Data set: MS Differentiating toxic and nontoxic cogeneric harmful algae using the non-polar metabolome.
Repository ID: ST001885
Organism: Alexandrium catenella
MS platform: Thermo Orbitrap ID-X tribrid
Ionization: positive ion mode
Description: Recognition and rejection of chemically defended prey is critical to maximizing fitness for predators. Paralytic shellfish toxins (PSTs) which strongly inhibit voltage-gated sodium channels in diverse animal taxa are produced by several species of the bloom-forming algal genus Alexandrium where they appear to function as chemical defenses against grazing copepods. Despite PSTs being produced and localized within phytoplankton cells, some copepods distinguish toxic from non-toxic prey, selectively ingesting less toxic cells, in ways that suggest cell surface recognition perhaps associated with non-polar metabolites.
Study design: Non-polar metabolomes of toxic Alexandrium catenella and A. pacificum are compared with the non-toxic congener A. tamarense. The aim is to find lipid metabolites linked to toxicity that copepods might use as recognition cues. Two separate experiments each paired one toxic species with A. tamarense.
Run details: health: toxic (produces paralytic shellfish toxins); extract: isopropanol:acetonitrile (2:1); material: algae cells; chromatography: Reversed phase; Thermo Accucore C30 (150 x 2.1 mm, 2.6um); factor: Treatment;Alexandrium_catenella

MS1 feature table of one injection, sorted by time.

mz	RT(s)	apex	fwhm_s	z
1786.510	520	8.8e5	4	1
980.901	520	6.9e5	4	1
1761.497	520	6.5e5	4	1
1813.529	520	5.9e5	4	1
1040.885	520	4.2e5	8	-
836.771	520	2.4e6	6	1
884.807	520	1.9e6	5	1
173.449	520	9.4e5	3	-
1078.895	520	4.3e5	4	1
971.747	520	4.2e5	4	1
1781.554	521	3.1e6	4	1
1862.541	521	9.3e5	4	1
1883.601	521	8.3e5	4	1
945.731	521	7.6e5	6	1
1006.880	521	5.9e5	4	1
579.535	521	5.3e5	5	1
992.864	521	3.8e5	6	1
1760.495	521	3.7e5	6	-
1889.560	521	3.7e5	4	-
974.817	521	1.1e6	5	1
966.849	521	7.5e5	8	1
997.744	521	5.9e5	5	1
1812.525	521	4.6e5	3	-
1067.905	521	4.4e5	10	-
954.885	521	4.2e5	4	-
953.837	522	2.1e6	5	1
980.864	522	1.3e6	3	1
1836.525	522	1.2e6	4	1
1144.948	522	1.0e6	12	-
1037.921	522	4.3e5	6	-
898.786	522	3.6e6	5	1
750.559	522	5.4e5	8	-
810.755	522	5.1e5	4	1
968.864	522	5.0e5	5	-
938.818	522	4.2e5	5	1
472.436	522	3.5e5	8	-
1909.617	523	1.8e6	3	1
173.448	523	7.6e5	7	-
1935.632	523	7.1e5	4	1
754.729	523	7.3e5	3	1
